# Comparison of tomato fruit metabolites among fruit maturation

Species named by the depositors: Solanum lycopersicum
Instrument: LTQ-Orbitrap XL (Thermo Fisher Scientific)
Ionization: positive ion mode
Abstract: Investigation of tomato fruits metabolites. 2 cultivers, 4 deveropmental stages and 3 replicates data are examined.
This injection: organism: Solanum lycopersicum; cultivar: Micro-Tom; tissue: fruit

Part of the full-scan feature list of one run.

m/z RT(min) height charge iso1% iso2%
578.363 25.65 8.0e4 1 55 -
568.259 25.65 6.4e4 - - -
526.333 25.65 5.3e4 - - -
528.771 25.68 2.5e5 2 47 -
539.301 25.68 8.2e4 - - -
559.756 25.68 7.6e4 2 64 -
1034.454 25.68 5.9e4 - - -
1034.663 25.68 5.8e4 - - -
577.480 25.68 5.0e4 - - -
577.507 25.68 4.7e4 - - -
327.518 25.70 7.2e4 - - -
540.309 25.72 1.6e5 2 65 -
613.302 25.72 1.1e5 2 70 -
576.390 25.72 9.1e4 - - -
577.392 25.72 6.5e4 - - -
577.603 25.72 5.5e4 - - -
900.495 25.74 3.6e5 1 49 -
457.142 25.74 5.8e4 - - -
636.411 25.80 3.7e5 1 31 6
1092.559 25.80 2.1e5 1 48 21
100.391 25.80 1.1e5 - - -
1001.548 25.80 7.8e4 2 110 -
474.358 25.80 6.1e4 - - -
555.296 25.83 2.8e5 2 46 -
100.279 25.83 2.4e5 - - -
460.272 25.85 3.6e5 2 55 -
230.175 25.90 7.9e4 - - -
1047.538 25.90 4.9e4 1 50 -
212.165 25.90 4.5e4 - - -
1032.538 25.92 7.4e4 1 68 -
1085.579 25.92 5.8e4 2 113 -
1070.575 25.95 2.1e5 1 56 24
1136.549 26.04 4.1e5 1 56 18
518.348 26.04 1.4e5 1 35 -
652.406 26.14 7.0e4 - - -
740.458 26.17 2.1e5 1 45 -
909.362 26.17 1.2e5 2 85 -
563.294 26.17 5.2e4 2 47 -
1049.553 26.20 2.3e5 1 62 23
1004.543 26.20 1.4e5 1 51 17
909.612 26.20 1.3e5 2 67 -
909.111 26.20 6.9e4 - - -
592.421 26.20 4.8e4 - - -
834.407 26.20 4.8e4 1 39 -
533.301 26.20 4.6e4 - - -
1084.592 26.20 4.6e4 - - -
1048.569 26.23 7.3e4 - - -
1019.559 26.23 6.7e4 2 123 -
205.143 26.23 5.9e4 - - -
938.533 26.26 1.7e5 1 51 15
100.389 26.26 1.5e5 - - -
100.500 26.26 6.9e4 - - -
235.175 26.30 6.2e4 - - -
811.266 26.36 1.7e5 1 47 -
1102.700 26.39 1.0e5 - - -
141.959 26.39 9.6e4 - - -
606.302 26.43 1.1e5 1 26 -
199.284 26.43 4.7e4 - - -
1024.406 26.46 1.0e5 - - -
1024.906 26.46 5.3e4 - - -
1024.155 26.49 5.9e4 2 123 -
163.039 26.52 1.1e5 - - -
590.405 26.52 7.0e4 1 36 -
1046.553 26.52 6.5e4 1 56 -
661.155 26.52 5.9e4 1 42 -
1374.351 26.52 4.8e4 1 74 -
532.293 26.52 4.5e4 2 86 -
216.196 26.56 8.4e4 - - -
1348.675 26.65 7.8e4 1 63 -
748.302 26.69 7.8e4 1 31 -
523.254 26.72 1.0e5 1 32 -
819.415 26.72 5.4e4 - - -
275.201 26.72 5.3e4 - - -
805.329 26.72 5.2e4 1 58 -
823.340 26.78 1.3e5 1 45 11
1118.723 26.84 1.7e5 - - -
147.031 26.84 8.9e4 - - -
235.175 26.84 6.0e4 - - -
195.088 26.87 2.6e5 - - -
899.464 26.90 1.1e5 1 48 -
1004.543 26.90 5.3e4 1 41 -
582.275 26.93 1.4e5 1 28 -
1216.632 26.97 2.3e5 1 63 22
887.500 26.97 1.6e5 1 54 15
608.268 26.97 6.2e4 - - -
823.340 27.10 1.5e5 1 43 13
1119.726 27.10 1.2e5 - - -
740.458 27.13 1.2e5 1 49 -
661.287 27.13 4.9e4 1 55 -
753.406 27.16 2.6e5 1 40 9
295.102 27.25 1.9e5 1 11 -
457.155 27.25 1.5e5 1 21 -
325.113 27.25 1.1e5 - - -
132.004 27.25 4.9e4 - - -
547.317 27.25 4.9e4 - - -
430.368 27.28 1.1e5 1 27 -
116.508 27.28 7.2e4 - - -
235.184 27.37 7.1e4 - - -
607.265 27.43 1.8e5 - - -
510.327 27.43 6.3e4 1 34 -
103.112 27.46 4.6e4 - - -
195.088 27.49 2.9e5 - - -
158.003 27.49 1.6e5 - - -
201.008 27.49 1.6e5 - - -
1302.596 27.58 5.0e4 1 60 -
523.254 27.62 7.7e4 1 24 -
541.264 27.62 6.9e4 - - -
558.291 27.62 6.1e4 1 40 -
596.328 27.62 5.1e4 1 37 -
275.200 27.62 4.7e4 - - -
1101.696 27.65 1.4e5 - - -
918.506 27.68 4.3e5 1 52 17
775.447 27.77 2.6e5 1 41 10
526.293 27.80 4.5e4 2 57 -
594.400 27.83 1.4e5 1 33 -
1050.548 27.83 1.0e5 1 59 -
534.291 27.83 5.2e4 2 58 -
127.039 27.88 3.5e5 - - -
235.185 27.88 8.7e4 - - -
235.176 27.88 5.9e4 - - -
790.459 27.94 5.2e4 1 38 -
153.018 27.96 1.8e5 - - -
273.033 28.05 8.2e4 2 37 -
273.112 28.05 7.4e4 2 25 -
411.048 28.05 5.3e4 - - -
398.055 28.05 5.2e4 - - -
366.026 28.05 4.5e4 - - -
273.057 28.07 2.8e5 1 11 -
273.095 28.07 2.7e5 2 24 -
273.054 28.07 2.2e5 1 14 -
273.046 28.07 1.2e5 - - -
274.098 28.07 4.5e4 - - -
273.109 28.09 1.5e5 - - -
274.072 28.09 1.2e5 - - -
327.505 28.09 7.1e4 - - -
357.028 28.12 1.5e5 1 19 -
870.124 28.12 8.0e4 1 59 17
199.291 28.12 7.2e4 - - -
327.512 28.12 6.3e4 - - -
147.044 28.14 3.5e5 1 11 -
341.051 28.14 1.2e5 - - -
855.160 28.14 1.1e5 1 51 -
409.048 28.14 6.2e4 - - -
577.846 28.14 5.4e4 - - -
274.086 28.16 1.1e5 - - -
841.171 28.16 8.8e4 1 59 15
543.128 28.16 7.0e4 1 34 -
327.518 28.16 5.7e4 - - -
272.031 28.16 5.3e4 - - -
564.118 28.16 5.2e4 2 103 -
273.062 28.18 3.0e5 1 21 -
370.022 28.18 7.8e4 - - -
274.126 28.18 6.3e4 - - -
273.051 28.20 1.7e5 1 15 -
273.102 28.20 1.5e5 1 17 -
273.031 28.20 9.5e4 1 17 -
273.026 28.20 9.1e4 - - -
273.126 28.20 8.8e4 - - -
273.017 28.20 6.7e4 2 30 -
274.093 28.20 5.9e4 - - -
273.140 28.20 5.8e4 - - -
273.137 28.20 5.5e4 - - -
273.100 28.22 1.5e5 1 17 -
273.036 28.22 8.6e4 - - -
273.118 28.22 8.2e4 1 19 -
273.142 28.22 5.5e4 2 31 -
273.115 28.24 9.0e4 1 17 -
273.133 28.24 7.4e4 - - -
273.009 28.24 5.3e4 - - -
602.310 28.26 2.0e5 1 30 -
273.048 28.31 1.0e5 1 21 -
371.993 28.31 7.6e4 - - -
597.160 28.31 6.2e4 1 36 -
358.066 28.33 6.5e4 - - -
586.249 28.38 8.7e4 1 29 -
145.050 28.41 4.2e5 - - -
1084.590 28.41 4.5e4 1 46 -
1123.678 28.43 5.8e4 - - -
145.050 28.54 4.2e5 - - -
214.180 28.54 1.2e5 1 16 -
1086.606 28.54 6.6e4 1 57 -
596.328 28.57 6.4e4 1 28 -
235.176 28.57 5.3e4 - - -
235.184 28.60 7.4e4 - - -
318.191 28.77 5.3e4 - - -
371.316 28.99 5.2e4 - - -
376.233 28.99 4.9e4 - - -
345.263 29.08 6.1e4 - - -
235.176 29.14 5.5e4 - - -
982.485 29.20 1.3e5 1 52 -
195.088 29.23 2.7e5 - - -
238.071 29.23 1.4e5 - - -
145.050 29.26 4.4e5 - - -
586.249 29.48 5.0e4 1 33 -
235.177 29.51 5.3e4 - - -
627.207 29.54 7.6e4 1 28 -
244.191 29.60 4.3e5 1 15 -
226.180 29.63 2.6e5 1 14 -
199.180 29.67 6.4e4 - - -
602.310 30.05 5.5e4 1 33 -
739.426 30.30 4.7e4 1 37 -
195.088 30.33 2.4e5 - - -
235.184 30.36 5.6e4 - - -
195.088 30.59 2.3e5 - - -
158.154 30.68 6.7e4 - - -
235.176 30.75 6.6e4 - - -
145.050 30.81 3.5e5 - - -
195.088 30.81 2.6e5 - - -
207.065 30.81 4.6e4 - - -
474.158 30.91 1.0e5 1 23 -
173.154 31.07 9.2e4 1 10 -
266.233 31.10 1.5e5 1 12 -
294.264 31.10 6.6e4 - - -
661.287 31.23 1.4e5 1 36 -
645.292 31.26 1.1e5 1 47 -
167.013 31.29 7.9e4 - - -
235.175 31.29 5.2e4 - - -
171.149 31.33 3.1e5 - - -
195.088 31.33 2.8e5 - - -
177.034 31.42 4.6e4 - - -
886.428 31.45 5.6e4 1 47 -
474.158 31.48 2.0e5 1 27 -
121.471 31.57 2.3e5 - - -
834.407 31.57 5.0e4 - - -
1106.215 31.62 7.4e4 1 69 -
885.975 31.62 5.5e4 - - -
199.262 31.62 5.2e4 - - -
121.527 31.64 3.1e5 - - -
121.555 31.64 1.7e5 - - -
121.416 31.64 1.5e5 - - -
1456.645 31.64 1.1e5 3 256 -
121.582 31.64 7.5e4 - - -
874.992 31.64 7.4e4 - - -
327.561 31.64 6.6e4 - - -
885.575 31.64 5.9e4 - - -
189.736 31.64 4.8e4 - - -
121.443 31.67 3.5e5 - - -
882.380 31.67 6.7e4 - - -
1104.228 31.67 4.6e4 - - -
874.791 31.67 4.6e4 - - -
1106.716 31.69 8.5e4 1 22 -
879.584 31.69 5.9e4 - - -
327.554 31.69 5.8e4 - - -
874.591 31.69 4.9e4 - - -
189.740 31.69 4.9e4 - - -
1099.228 31.69 4.8e4 - - -
819.415 31.72 7.3e4 - - -
540.612 31.72 6.1e4 - - -
641.270 31.72 5.5e4 - - -
811.919 31.77 7.7e4 - - -
834.909 31.79 4.6e4 - - -
818.914 31.82 1.7e5 - - -
540.947 31.82 5.3e4 - - -
722.359 31.85 5.5e4 1 35 -
1107.242 31.93 4.0e5 2 97 -
1107.993 31.93 3.0e5 1 10 -
1106.991 31.96 1.7e5 - - -
195.088 32.05 2.5e5 - - -
818.412 32.05 1.6e5 - - -
235.175 32.20 4.5e4 - - -
195.088 32.45 2.8e5 - - -
122.096 32.51 1.0e5 - - -
195.088 32.54 2.4e5 - - -
1192.546 32.54 1.3e5 - - -
1192.295 32.54 8.8e4 2 111 -
1193.046 32.54 7.5e4 - - -
1164.035 32.57 1.9e5 2 70 -
1163.785 32.57 1.3e5 2 161 -
931.630 32.57 6.2e4 - - -
1163.534 32.57 6.0e4 - - -
235.176 32.57 5.7e4 - - -
1192.045 32.57 4.7e4 - - -
931.229 32.57 4.7e4 1 37 -
972.428 32.60 1.2e5 1 45 -
235.184 32.60 7.2e4 - - -
931.429 32.60 5.9e4 - - -
932.030 32.60 5.4e4 - - -
931.830 32.63 4.8e4 - - -
195.088 32.94 2.3e5 - - -
145.050 33.31 2.8e5 - - -
158.003 33.61 1.8e5 - - -
235.185 33.61 7.6e4 - - -
195.088 33.64 2.7e5 - - -
201.008 33.64 1.7e5 1 8 -
125.986 33.74 8.1e4 - - -
235.175 33.84 5.8e4 - - -
724.375 33.84 5.5e4 1 35 -
141.959 33.97 1.2e5 - - -
579.389 34.20 4.9e4 1 38 -
195.088 34.24 2.7e5 - - -
182.985 34.24 1.5e5 - - -
318.191 34.24 4.9e4 - - -
235.184 34.47 7.5e4 - - -
235.175 34.67 6.4e4 - - -
235.185 34.67 6.0e4 - - -
235.176 34.88 6.1e4 - - -
195.088 34.90 2.3e5 - - -
810.376 35.02 5.2e4 1 53 -
235.185 35.28 5.7e4 - - -
195.088 35.44 2.0e5 - - -
235.176 36.00 5.6e4 - - -
387.180 36.30 3.3e5 1 26 -
404.207 36.30 2.7e5 1 27 -
432.238 36.30 2.4e5 1 23 -
762.211 36.30 8.9e4 1 36 88
235.185 36.30 8.3e4 - - -
247.118 36.33 1.0e5 1 12 -
612.322 36.33 7.0e4 1 31 -
113.964 36.33 5.3e4 - - -
195.088 37.03 2.1e5 - - -
214.253 37.39 5.9e4 - - -
195.088 37.76 2.1e5 - - -
640.317 37.79 2.9e5 1 32 5
199.180 37.99 4.5e4 - - -
230.248 38.15 6.1e4 1 18 -
195.088 38.42 2.1e5 - - -
235.176 38.62 4.7e4 - - -
323.306 38.89 1.0e5 1 21 -
235.176 38.92 7.4e4 - - -
316.285 39.08 2.8e5 1 20 -
235.184 39.28 7.7e4 - - -
235.185 39.58 5.8e4 - - -
443.300 39.78 4.7e4 1 23 -
235.185 40.05 6.4e4 - - -
181.086 40.24 8.7e4 1 12 -
338.130 40.24 4.5e4 2 43 -
443.233 40.27 1.3e5 1 29 -
271.118 40.27 7.5e4 - - -
659.289 40.27 4.9e4 1 32 -
675.263 40.30 7.6e4 - - -
235.175 40.30 6.3e4 - - -
195.088 40.49 2.1e5 - - -
235.184 40.94 8.3e4 - - -
460.269 41.07 3.2e5 1 27 5
790.242 41.07 1.2e5 1 45 104
235.176 41.10 5.3e4 - - -
195.088 41.13 1.9e5 - - -
181.122 41.13 5.3e4 - - -
213.149 41.19 1.1e5 1 18 -
518.324 41.66 6.7e4 1 34 -
443.233 41.86 2.2e5 1 36 -
235.175 41.99 4.8e4 - - -
1119.726 42.45 1.4e5 - - -
518.324 42.49 5.2e4 1 27 -
235.176 42.58 4.9e4 - - -
660.395 42.78 6.5e4 1 35 -
235.176 43.21 4.5e4 - - -
415.211 43.24 8.5e4 1 28 -
235.184 43.71 8.7e4 - - -
478.293 43.94 1.1e5 1 27 -
302.305 43.97 4.8e4 1 24 -
235.175 44.00 5.1e4 - - -
520.340 44.23 1.8e5 1 28 -
235.185 44.23 6.2e4 - - -
616.177 44.40 7.3e4 1 38 -
200.201 44.40 4.5e4 - - -
478.293 44.73 7.2e4 1 24 -
235.176 44.79 4.9e4 - - -
520.340 45.02 1.8e5 1 28 -
237.187 45.82 4.8e4 - - -
280.263 46.02 5.3e4 1 24 -
235.175 46.25 5.9e4 - - -
454.293 46.35 7.7e4 1 21 -
235.176 46.48 5.0e4 - - -
496.340 46.68 1.6e5 1 26 -
235.185 46.81 6.7e4 - - -
433.258 46.88 1.5e5 1 31 -
450.285 46.91 4.8e4 - - -
226.217 47.21 1.1e5 1 12 -
608.268 47.57 1.4e5 - - -
235.177 47.77 4.8e4 - - -
235.176 48.06 6.1e4 - - -
235.184 48.09 8.8e4 - - -
235.176 48.72 5.5e4 - - -
235.177 48.98 6.2e4 - - -
235.187 49.38 5.1e4 - - -
1103.703 49.54 5.7e4 - - -
607.265 49.91 4.3e5 - - -
1118.723 49.91 2.3e5 - - -
235.184 49.91 7.7e4 - - -
605.249 49.91 6.4e4 - - -
1120.729 49.91 5.8e4 - - -
295.227 50.33 6.0e4 1 18 -
235.185 50.46 6.5e4 - - -
235.186 50.46 5.6e4 - - -
332.331 50.76 4.5e4 1 30 -
235.175 50.86 6.5e4 - - -
247.118 51.06 4.4e5 1 12 -
665.374 51.06 5.7e4 1 35 -
682.401 51.09 4.1e5 1 35 7
372.347 51.16 4.9e4 1 26 -
235.176 51.22 4.8e4 - - -
235.176 51.81 5.7e4 - - -
228.232 52.17 4.0e5 1 15 -
279.159 52.37 4.5e4 - - -
389.112 52.57 5.9e4 1 21 12
235.176 52.64 6.9e4 - - -
710.396 52.77 1.3e5 1 30 9
678.479 52.80 5.3e4 1 40 -
634.452 52.87 5.2e4 - - -
